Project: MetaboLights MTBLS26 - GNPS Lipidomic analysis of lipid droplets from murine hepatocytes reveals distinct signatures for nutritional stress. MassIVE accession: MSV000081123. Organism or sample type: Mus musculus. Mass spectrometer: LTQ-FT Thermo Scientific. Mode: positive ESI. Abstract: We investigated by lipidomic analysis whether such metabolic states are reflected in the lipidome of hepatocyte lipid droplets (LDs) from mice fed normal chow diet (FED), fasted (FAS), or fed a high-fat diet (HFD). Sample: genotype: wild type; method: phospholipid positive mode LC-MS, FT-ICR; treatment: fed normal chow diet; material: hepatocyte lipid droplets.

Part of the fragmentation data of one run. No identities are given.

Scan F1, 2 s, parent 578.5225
top (above 50% of base peak) | 265.2587 266.2232 314.2180
high (20-50%) | 221.1095 239.2280 247.2759 248.2718 313.2672
mid (5-20%) | 135.0709 149.1647 240.0989 298.3578 504.4193 531.7667

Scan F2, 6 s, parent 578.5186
top (above 50% of base peak) | 265.2453 266.2824
high (20-50%) | 239.0029 313.1277 504.4872
mid (5-20%) | 135.0444 137.0804 173.0775 222.1876 240.1226 267.2771 282.1977 322.3768 559.7300

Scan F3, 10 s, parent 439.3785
top (above 50% of base peak) | 127.0264 239.0596 420.7979
high (20-50%) | 109.0861 123.1270 137.1385 392.9155
mid (5-20%) | 313.2119 375.4003 381.9533 393.6810 407.8733 409.7372 429.8639

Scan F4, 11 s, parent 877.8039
top (above 50% of base peak) | 578.4566 604.5029
high (20-50%) | 577.4500 603.4681
mid (5-20%) | 859.6842 860.1865 860.7504

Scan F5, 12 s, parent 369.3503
top (above 50% of base peak) | 135.1023 147.1059 161.0538 203.1544 233.2166 243.1523 257.2335 259.2804 281.0781 327.0529 328.0827 350.9388
high (20-50%) | 189.1185 287.2065

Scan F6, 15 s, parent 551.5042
top (above 50% of base peak) | 239.1831 514.8420 532.4868 533.0588
high (20-50%) | 533.9138 541.7428
mid (5-20%) | 221.1827 477.7260 478.2763 480.8379 497.2776 515.7363 518.6821 542.8240

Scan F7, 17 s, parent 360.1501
top (above 50% of base peak) | 324.7877 342.7039
mid (5-20%) | 198.0035 276.7420 288.8919 306.7405
low (below 5%) | 179.9973

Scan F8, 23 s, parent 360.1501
top (above 50% of base peak) | 315.9462 324.7325 342.6695
mid (5-20%) | 271.9601 288.8470 306.8118
low (below 5%) | 198.0858 341.2579

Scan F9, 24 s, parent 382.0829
top (above 50% of base peak) | 364.1683
high (20-50%) | 200.9790 219.0153 338.0006 345.9773 363.1120
mid (5-20%) | 201.9662 220.0264 250.0424 294.0648 307.2273 322.1135 337.2034 350.2061

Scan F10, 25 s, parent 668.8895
top (above 50% of base peak) | 458.7793
high (20-50%) | 369.2927 395.3146 615.0329 651.2765
mid (5-20%) | 327.1680 536.9546 577.3355 650.2701
low (below 5%) | 339.1091 365.1681 500.8487 583.0708 594.5490

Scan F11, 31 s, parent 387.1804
top (above 50% of base peak) | 104.9654
high (20-50%) | 280.9507
mid (5-20%) | 118.9608 126.9136 262.9474 265.0220
low (below 5%) | 96.9310 144.8811 232.9386

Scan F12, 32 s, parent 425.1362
top (above 50% of base peak) | 407.2135
high (20-50%) | 392.2119 406.3363
mid (5-20%) | 113.0684 211.0421 225.0520 297.0970 313.2093 317.0400 331.2805 379.3376 390.2310 393.2146 408.2709

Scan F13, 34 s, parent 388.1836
top (above 50% of base peak) | 104.9501 105.9617
high (20-50%) | 282.0135
mid (5-20%) | 119.0367 119.9352 126.9287 127.9601 144.9926 262.9933 263.9375 266.1392 280.9728 370.1518 371.2169

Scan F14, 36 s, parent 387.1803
top (above 50% of base peak) | 104.9657
high (20-50%) | 280.9957
mid (5-20%) | 118.9521 126.8996 262.9269 265.0182 369.0690
low (below 5%) | 144.8990 232.9732

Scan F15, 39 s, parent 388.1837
top (above 50% of base peak) | 104.9114 105.9609
high (20-50%) | 282.0005
mid (5-20%) | 97.0206 119.0482 126.9187 127.9216 145.0243 263.0255 263.9680 266.0102 280.9586 370.1605 371.2545

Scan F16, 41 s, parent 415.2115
top (above 50% of base peak) | 118.9757
mid (5-20%) | 126.9264 132.9830 276.9706 294.9680 326.9122
low (below 5%) | 397.1813

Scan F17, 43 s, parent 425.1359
top (above 50% of base peak) | 406.3825 407.2319
high (20-50%) | 112.9202 393.0349 408.2028
mid (5-20%) | 122.9891 248.0778 297.0885 313.1911 365.1515 366.7897 368.8448 388.4537 389.1494

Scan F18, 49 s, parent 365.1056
top (above 50% of base peak) | 184.9165 202.9403
high (20-50%) | 347.1482
mid (5-20%) | 346.2184
low (below 5%) | 329.1363

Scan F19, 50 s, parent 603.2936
top (above 50% of base peak) | 269.1928 287.1740 361.1886
high (20-50%) | 265.1912 585.1121
mid (5-20%) | 189.2157 203.2098 259.1906 317.1011 335.0812 339.2297 343.3334 441.2716 449.2810

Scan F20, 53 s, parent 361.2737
top (above 50% of base peak) | 203.0343 269.1511
high (20-50%) | 130.9912 201.1649 343.2079
mid (5-20%) | 119.0790 133.1107 145.0676 171.0659 185.1607 187.0638 241.2127 287.3127 318.1361

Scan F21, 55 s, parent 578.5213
top (above 50% of base peak) | 265.2450 266.2010
high (20-50%) | 239.1032 313.2929 314.2743 524.8185 560.6089
mid (5-20%) | 134.9853 149.1097 240.2422 337.3694 356.0379 504.5852 561.3539

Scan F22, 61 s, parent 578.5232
top (above 50% of base peak) | 265.2266 266.2403
high (20-50%) | 220.9782 238.9760 248.2621 313.3549 314.3240 560.3367 561.0337
mid (5-20%) | 227.1789 240.1819 503.4492 504.5243 543.2702

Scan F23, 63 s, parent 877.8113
top (above 50% of base peak) | 577.4184 578.4523 604.5704
high (20-50%) | 603.5131 860.5815

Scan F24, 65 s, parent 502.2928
top (above 50% of base peak) | 361.1961 484.1439
mid (5-20%) | 287.2588 441.1393
low (below 5%) | 269.2836 459.1476

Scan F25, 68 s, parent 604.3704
top (above 50% of base peak) | 475.0594 587.1391
high (20-50%) | 249.0844 265.3081 515.2917
mid (5-20%) | 165.0061 277.0195 293.0194 321.1064 339.3091 403.1031 532.1104 560.2827 586.2130

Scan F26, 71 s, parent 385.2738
top (above 50% of base peak) | 90.9492 119.0919 128.9331 131.0653 133.1041 142.9642 145.0078 147.0691 156.9678 159.1105 168.9972 173.1285 183.1151 214.9172

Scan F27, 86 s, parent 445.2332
top (above 50% of base peak) | 428.9113
mid (5-20%) | 341.0075 427.2485 428.1237

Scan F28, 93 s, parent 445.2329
top (above 50% of base peak) | 428.5029 429.0417
mid (5-20%) | 341.1175 427.2423

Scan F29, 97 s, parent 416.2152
top (above 50% of base peak) | 118.9623 119.9667
mid (5-20%) | 133.0502 134.1182 278.0501 295.1047 296.0369 327.9896 398.1164
low (below 5%) | 127.0223

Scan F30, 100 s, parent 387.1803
top (above 50% of base peak) | 104.9249
high (20-50%) | 280.9722
mid (5-20%) | 118.9305 126.9398 145.0124 262.9190 265.0354 369.0835
low (below 5%) | 97.0574 244.9773

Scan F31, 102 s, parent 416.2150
top (above 50% of base peak) | 118.9962 119.9696
mid (5-20%) | 126.9859 133.0457 295.0652 296.0121 398.1972
low (below 5%) | 134.0547 328.0078

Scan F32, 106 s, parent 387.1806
top (above 50% of base peak) | 104.9683
high (20-50%) | 280.9366
mid (5-20%) | 119.0513 126.9893 145.0746 263.0691 265.0872 369.1007
low (below 5%) | 96.9764 233.0336 245.1446

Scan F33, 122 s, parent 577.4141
top (above 50% of base peak) | 560.1974
mid (5-20%) | 265.1633 559.2204
low (below 5%) | 313.2249

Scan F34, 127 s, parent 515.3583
top (above 50% of base peak) | 403.1257
high (20-50%) | 277.1208 321.0141
mid (5-20%) | 132.9802 165.1218 177.0271 208.9801 233.1702 303.2177 315.0689 427.2826 471.2564
low (below 5%) | 220.9223 297.0566

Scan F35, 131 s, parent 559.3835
top (above 50% of base peak) | 277.1293 447.0902
high (20-50%) | 321.0762 515.2164
mid (5-20%) | 133.0817 165.0952 177.0704 233.2168 235.1824 255.0814 303.2026 323.1513 359.1719 471.2465

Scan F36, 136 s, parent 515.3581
top (above 50% of base peak) | 403.0979
high (20-50%) | 277.1522 321.0397
mid (5-20%) | 132.9241 165.0741 176.9799 209.0992 233.1792 303.2055 315.1972 359.1864 471.1930
low (below 5%) | 221.0842 427.1842

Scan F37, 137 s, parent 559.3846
top (above 50% of base peak) | 277.1331 447.1303
high (20-50%) | 321.1891
mid (5-20%) | 133.0625 177.0966 221.1027 234.9445 253.0722 255.1411 265.1753 323.1841 359.2886 471.2573 515.2605

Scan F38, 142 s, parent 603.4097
top (above 50% of base peak) | 265.2453 277.1356 321.0504 491.1173
high (20-50%) | 177.0505 233.1963 279.0479 299.0368 515.2299 559.2316 585.0218
mid (5-20%) | 175.0561 235.1187 403.1669

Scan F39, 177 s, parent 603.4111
top (above 50% of base peak) | 277.1312 491.1051
high (20-50%) | 174.9900 177.0730 265.1406 279.1485 299.1513 309.1998 321.0414 515.2952 559.1962 585.1890
mid (5-20%) | 220.9921 233.1570

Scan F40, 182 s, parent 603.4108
top (above 50% of base peak) | 277.1084 321.1748 491.2272
high (20-50%) | 177.0365 265.1255 279.2465 515.2560 559.1344 585.0725
mid (5-20%) | 221.0893 233.1176 235.1041 309.2171 403.2624

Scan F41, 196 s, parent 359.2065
top (above 50% of base peak) | 164.9810
high (20-50%) | 132.9642 176.9829 208.9504
mid (5-20%) | 88.9213 120.9359 227.1231 252.9368 271.0693 315.0757
low (below 5%) | 167.0266 220.9702 235.1306

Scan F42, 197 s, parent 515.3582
top (above 50% of base peak) | 403.1182
high (20-50%) | 277.1227 321.0656
mid (5-20%) | 133.0283 165.0915 177.0780 209.0309 221.1048 233.1218 279.1562 315.0924 427.2361 471.2903
low (below 5%) | 359.1387

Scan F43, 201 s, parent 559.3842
top (above 50% of base peak) | 277.1259 447.1071
high (20-50%) | 321.0414
mid (5-20%) | 132.9501 165.0368 176.9776 233.1404 235.0185 255.0303 303.1392 323.1157 359.1086 471.2739 515.1962

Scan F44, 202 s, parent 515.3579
top (above 50% of base peak) | 403.1566
high (20-50%) | 277.1192 321.0818
mid (5-20%) | 132.9218 177.0110 208.9915 233.1522 234.9937 279.0616 303.2540 315.0999 427.1254 471.1341
low (below 5%) | 359.1572

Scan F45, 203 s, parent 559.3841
top (above 50% of base peak) | 277.1427 447.0829
high (20-50%) | 321.0761 471.1430
mid (5-20%) | 132.9881 165.0352 177.0371 220.9733 233.1525 235.0509 255.0467 265.0787 359.1039 515.1453

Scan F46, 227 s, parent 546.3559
top (above 50% of base peak) | 528.3284
high (20-50%) | 183.9854 529.2272

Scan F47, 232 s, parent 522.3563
top (above 50% of base peak) | 504.3018
high (20-50%) | 183.9742
mid (5-20%) | 503.2899

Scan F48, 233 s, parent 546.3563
top (above 50% of base peak) | 528.2985
high (20-50%) | 183.9950 529.2280

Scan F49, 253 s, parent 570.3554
top (above 50% of base peak) | 552.2966 553.1983
high (20-50%) | 183.9674
mid (5-20%) | 371.2354

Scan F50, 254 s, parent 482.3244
top (above 50% of base peak) | 341.2666 464.1286
high (20-50%) | 465.0991

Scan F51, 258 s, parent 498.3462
top (above 50% of base peak) | 480.3048
mid (5-20%) | 183.9755 185.0654 186.0244 437.1801

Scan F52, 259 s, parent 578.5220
top (above 50% of base peak) | 518.1850
high (20-50%) | 265.2715 266.2688 533.1937 560.2069 561.2615
mid (5-20%) | 221.2616 239.2188 240.1478 247.1685 248.2567 314.3087 504.4391 520.3308

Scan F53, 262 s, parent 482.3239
top (above 50% of base peak) | 341.2638 464.1379 465.1764
low (below 5%) | 421.1110

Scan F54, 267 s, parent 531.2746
top (above 50% of base peak) | 235.0903 307.0059 411.0757
high (20-50%) | 133.0214 243.0747 397.1031
mid (5-20%) | 151.0123 220.0786 237.2700 261.1028 277.1539 279.1328 485.1640 513.3098

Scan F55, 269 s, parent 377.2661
top (above 50% of base peak) | 194.9894
high (20-50%) | 132.9597
mid (5-20%) | 89.0395 177.0314 227.0892 333.1866 359.2079

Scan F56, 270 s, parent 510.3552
top (above 50% of base peak) | 492.2479
high (20-50%) | 183.9557
mid (5-20%) | 465.2131 493.2266

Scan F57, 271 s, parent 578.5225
top (above 50% of base peak) | 265.1847 266.1562 518.3032 533.2307
high (20-50%) | 313.2977 561.3262
mid (5-20%) | 134.9934 239.2569 247.2205 337.3970 504.4452 520.2823 532.1373 560.2635

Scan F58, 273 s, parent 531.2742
top (above 50% of base peak) | 132.9786 235.0812 307.0182 411.1107
high (20-50%) | 242.9949 397.0991
mid (5-20%) | 151.0303 220.1258 237.2094 261.1113 279.1296 486.2559 510.5674 513.3579

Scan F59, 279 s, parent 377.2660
top (above 50% of base peak) | 194.9959
high (20-50%) | 359.2294
mid (5-20%) | 89.0525 133.0494 177.0472 317.2211 331.2017 345.2351
low (below 5%) | 151.0287 332.3827

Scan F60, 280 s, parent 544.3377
top (above 50% of base peak) | 485.2247
high (20-50%) | 526.2833
mid (5-20%) | 184.0877 523.5588

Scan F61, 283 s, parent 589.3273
top (above 50% of base peak) | 531.1725 570.8391 571.5736
high (20-50%) | 491.4717 520.9647 529.4758 543.4231 568.5663 572.5270
mid (5-20%) | 307.2941 309.0967 314.2672 526.2258 553.4640

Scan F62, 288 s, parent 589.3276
top (above 50% of base peak) | 521.1658 531.1566 571.2691
high (20-50%) | 247.2233 489.3187 501.2629 543.1314 558.7371 568.1807 570.6254
mid (5-20%) | 427.2700 503.2289 544.5894 567.4927

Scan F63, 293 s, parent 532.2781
top (above 50% of base peak) | 235.0195 236.2035 319.1446 412.1143 515.1900
high (20-50%) | 132.9185 134.0486 307.1225 308.1609 398.1929 411.2450 443.2892 473.1364 514.2798

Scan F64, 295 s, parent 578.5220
top (above 50% of base peak) | 265.1658 266.2692 560.2729
high (20-50%) | 239.1384 247.2227 313.3109 532.9970
mid (5-20%) | 135.1328 240.2410 314.3149 510.1455 533.5215 534.3304 561.3626

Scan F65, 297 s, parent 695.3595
top (above 50% of base peak) | 283.2108 677.6014
mid (5-20%) | 184.0606 309.3578 325.2688 395.2727 397.1886 421.3679 423.1712 575.4904 604.4189 627.3326 650.3912 678.3739

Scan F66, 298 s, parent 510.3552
top (above 50% of base peak) | 492.3120
high (20-50%) | 183.9887
mid (5-20%) | 170.0263 465.1644 493.1130
low (below 5%) | 341.3362

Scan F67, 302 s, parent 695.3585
top (above 50% of base peak) | 283.2380 677.6966
high (20-50%) | 627.3297
mid (5-20%) | 395.2765 421.4367 423.4040 457.0104 531.9467 589.2785 637.2524 649.3353 675.5062 676.7472 678.4496

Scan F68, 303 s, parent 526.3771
top (above 50% of base peak) | 508.3376
mid (5-20%) | 183.9891 185.0407 185.9745 465.2333 509.1997

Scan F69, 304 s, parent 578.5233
top (above 50% of base peak) | 265.2315 266.1265
high (20-50%) | 239.0593 240.2367 247.1260 313.2917 322.2581 532.1749 560.3409 561.3142
mid (5-20%) | 149.1841 314.3407 504.5621 532.9418

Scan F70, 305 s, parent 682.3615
top (above 50% of base peak) | 637.2890
mid (5-20%) | 383.3568 409.3301 577.5240 664.3831 665.0888
low (below 5%) | 623.4136

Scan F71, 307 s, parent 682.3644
top (above 50% of base peak) | 637.1949
mid (5-20%) | 283.2311 383.3308 409.4001 577.5190 664.5964

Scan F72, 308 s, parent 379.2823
top (above 50% of base peak) | 319.2034 361.0993
high (20-50%) | 122.9996 209.1408 287.2364 320.1997 323.2253
mid (5-20%) | 125.0040 189.0820 193.0293 259.1716 267.0605 275.1243 337.1273

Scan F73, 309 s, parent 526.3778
top (above 50% of base peak) | 508.2972
high (20-50%) | 465.2316
mid (5-20%) | 183.9914 184.9955 186.0423 509.2325

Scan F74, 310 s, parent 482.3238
top (above 50% of base peak) | 341.2675 464.1429
mid (5-20%) | 465.2947

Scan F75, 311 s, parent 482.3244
top (above 50% of base peak) | 464.1500
high (20-50%) | 341.2339
mid (5-20%) | 465.1749

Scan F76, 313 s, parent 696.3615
top (above 50% of base peak) | 309.3004 679.3210
high (20-50%) | 397.4041 423.3763 577.4156 678.5952
mid (5-20%) | 284.3272 312.3471 395.3867 425.4941 595.5354 628.3589 632.8115 677.9522

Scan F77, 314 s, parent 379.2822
top (above 50% of base peak) | 319.2082 361.2726
high (20-50%) | 320.2876
mid (5-20%) | 123.1226 166.0022 203.2215 269.0137 275.1960 277.2665 287.2845 323.2198 337.9986 343.2881 363.3038

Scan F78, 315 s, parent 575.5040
top (above 50% of base peak) | 313.3802 319.1716 339.3230 557.4509
high (20-50%) | 237.2371 263.2750 265.1353
mid (5-20%) | 149.1468 163.1095 219.2183 239.2578 245.1224 309.2926 517.2442

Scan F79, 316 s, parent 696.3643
top (above 50% of base peak) | 309.3280 679.3215
high (20-50%) | 397.3680 423.3545 577.5577 628.3297 678.5179
mid (5-20%) | 311.1949 359.3469 421.2978 422.7216 549.5361
low (below 5%) | 396.1878 595.5440

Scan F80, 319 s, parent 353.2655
top (above 50% of base peak) | 279.1960 335.1225
high (20-50%) | 295.2263 297.2744 309.1817 312.1720
mid (5-20%) | 109.0901 135.0072 137.1025 138.8787 177.1859 219.1739 307.3185 316.9009

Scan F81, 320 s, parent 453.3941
top (above 50% of base peak) | 395.0167
high (20-50%) | 108.9582 183.0654 196.9949 435.2367
mid (5-20%) | 122.9673 325.2244 337.0993 394.3479 397.2417 411.1645
low (below 5%) | 327.3448

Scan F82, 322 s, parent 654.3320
top (above 50% of base peak) | 637.3038
high (20-50%) | 283.2971 546.3276 636.3259
mid (5-20%) | 355.1243 381.3887 547.3120 635.3501
low (below 5%) | 309.3210 595.5665

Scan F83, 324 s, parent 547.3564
top (above 50% of base peak) | 488.2212
mid (5-20%) | 487.2263 529.4332

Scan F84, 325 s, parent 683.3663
top (above 50% of base peak) | 638.2679
high (20-50%) | 409.3283 577.5710 665.3748
mid (5-20%) | 383.3281 410.3489 411.1964 625.2946 636.9507

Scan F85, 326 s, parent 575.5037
top (above 50% of base peak) | 313.1951 319.2522
high (20-50%) | 219.2374 237.2740 263.3114 265.2842 309.3497 311.3147 339.2874 517.1511 557.4414
mid (5-20%) | 137.0942 163.0832 189.1306

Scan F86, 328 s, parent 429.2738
top (above 50% of base peak) | 172.9465 340.9669
high (20-50%) | 371.1927
mid (5-20%) | 114.8678 131.9026 155.8811 411.2622

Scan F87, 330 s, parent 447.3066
top (above 50% of base peak) | 429.1693 431.0334
mid (5-20%) | 191.0283 301.1975 359.2526 365.1756 378.9776 411.2011 419.3269 430.0833
low (below 5%) | 160.9224 387.4038

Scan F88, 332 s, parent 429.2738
top (above 50% of base peak) | 172.9264 340.9550
high (20-50%) | 371.1639
mid (5-20%) | 114.8699 131.8875 155.8826
low (below 5%) | 411.2342

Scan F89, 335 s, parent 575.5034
top (above 50% of base peak) | 265.2790 313.2995 319.2751 557.4333
high (20-50%) | 148.9657 237.2110 245.2842 263.2687 339.3389 501.5001
mid (5-20%) | 135.1385 177.1427 235.1523 512.0367

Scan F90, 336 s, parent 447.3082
top (above 50% of base peak) | 429.2352 430.9259
high (20-50%) | 191.1274
mid (5-20%) | 161.0696 165.0461 301.2321 311.2218 343.0674 365.2756 378.8441 387.2267 389.2128 419.2072 430.2154

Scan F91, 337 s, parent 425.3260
top (above 50% of base peak) | 150.9809
high (20-50%) | 169.0820 269.1504 407.2303
mid (5-20%) | 109.0969 123.0805 127.0558 227.1814 239.2734 313.3227 325.2350 369.2387
low (below 5%) | 111.0912
